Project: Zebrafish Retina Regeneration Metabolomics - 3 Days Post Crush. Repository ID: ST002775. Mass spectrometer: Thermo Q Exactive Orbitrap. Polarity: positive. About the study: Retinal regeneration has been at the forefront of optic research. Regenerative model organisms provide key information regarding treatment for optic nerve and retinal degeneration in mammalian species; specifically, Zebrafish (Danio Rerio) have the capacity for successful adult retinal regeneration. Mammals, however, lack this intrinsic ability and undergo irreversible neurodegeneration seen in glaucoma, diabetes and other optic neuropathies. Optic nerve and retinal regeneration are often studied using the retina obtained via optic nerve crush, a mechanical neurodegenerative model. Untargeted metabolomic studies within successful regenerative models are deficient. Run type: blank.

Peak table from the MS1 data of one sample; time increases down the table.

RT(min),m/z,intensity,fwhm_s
10.53,262.945,5.5e4,105
10.53,624.236,2.4e4,19
10.53,250.201,2.3e4,13
10.53,288.225,2.1e4,10
10.55,251.200,2.3e4,17
10.55,346.880,2.3e4,10
10.57,217.103,3.2e4,25
10.57,131.070,3.1e4,50
10.58,162.112,3.4e4,12
10.58,204.123,3.0e4,40
10.60,72.938,3.7e4,80
10.60,180.990,3.1e4,66
10.60,115.088,2.8e4,6
10.60,242.284,2.7e4,21
10.60,186.981,2.6e4,10
10.60,229.143,2.4e4,12
10.60,408.852,2.3e4,15
10.62,142.918,4.5e4,159
10.62,160.097,2.8e4,106
10.62,172.133,2.6e4,18
10.62,174.112,2.1e4,12
10.64,144.957,2.4e4,17
10.67,164.008,2.1e4,7
10.69,139.963,5.2e4,161
10.69,192.138,2.8e4,12
10.69,75.056,2.5e4,86
10.69,109.076,2.4e4,17
10.71,187.096,2.6e4,23
10.71,179.143,2.5e4,10
10.71,186.149,2.4e4,13
10.71,172.106,2.0e4,9
10.72,125.032,2.4e4,18
10.72,217.159,2.2e4,12
10.74,114.111,2.3e4,10
10.74,88.040,2.1e4,20
10.76,177.127,2.9e4,30
10.76,165.127,2.9e4,95
10.78,136.073,3.3e4,98
10.78,115.088,2.9e4,13
10.78,624.236,2.6e4,8
10.78,296.970,2.5e4,14
10.79,220.891,3.7e4,85
10.79,466.885,2.9e4,49
10.79,302.889,2.8e4,13
10.79,201.123,2.4e4,61
10.81,188.128,3.1e4,86
10.81,139.048,2.7e4,37
10.81,81.045,2.3e4,21
10.81,250.201,2.1e4,8
10.83,242.873,3.7e4,73
10.83,122.060,2.6e4,7
10.83,252.188,2.3e4,8
10.83,199.101,2.2e4,8
10.85,183.988,2.6e4,62
10.85,144.102,2.1e4,6
10.86,169.159,2.7e4,53
10.86,327.078,2.3e4,10
10.86,171.006,2.2e4,8
10.88,168.919,3.6e4,66
10.88,128.070,3.1e4,8
10.90,204.123,2.6e4,20
10.90,112.120,2.3e4,5
10.90,370.841,2.2e4,8
10.90,174.112,2.2e4,8
10.92,271.226,2.5e4,18
10.93,280.890,2.9e4,72
10.93,346.880,2.4e4,24
10.93,253.216,2.3e4,31
10.95,463.145,2.9e4,44
10.97,159.102,2.7e4,41
10.97,164.008,2.5e4,29
10.97,179.143,2.4e4,9
10.99,289.925,3.4e4,98
10.99,376.858,2.6e4,21
11.00,316.870,3.6e4,75
11.00,151.131,3.2e4,79
11.04,330.910,5.0e4,74
11.04,237.925,4.8e4,107
11.04,302.889,2.8e4,21
11.06,217.159,2.4e4,10
11.06,242.284,2.2e4,16
11.07,130.056,4.0e4,137
11.07,286.889,3.8e4,62
11.07,430.913,3.2e4,17
11.07,108.056,3.1e4,96
11.07,256.935,2.9e4,25
11.07,610.184,2.5e4,14
11.07,251.200,2.3e4,25
11.07,308.871,2.3e4,14
11.07,271.227,2.1e4,9
11.09,160.987,2.6e4,20
11.09,250.201,2.3e4,12
11.09,537.165,2.1e4,14
11.11,362.926,3.5e4,37
11.11,360.362,3.3e4,72
11.11,393.291,2.7e4,25
11.13,194.935,2.9e4,67
11.14,354.876,4.2e4,54
11.14,124.938,4.1e4,84
11.14,269.174,2.7e4,17
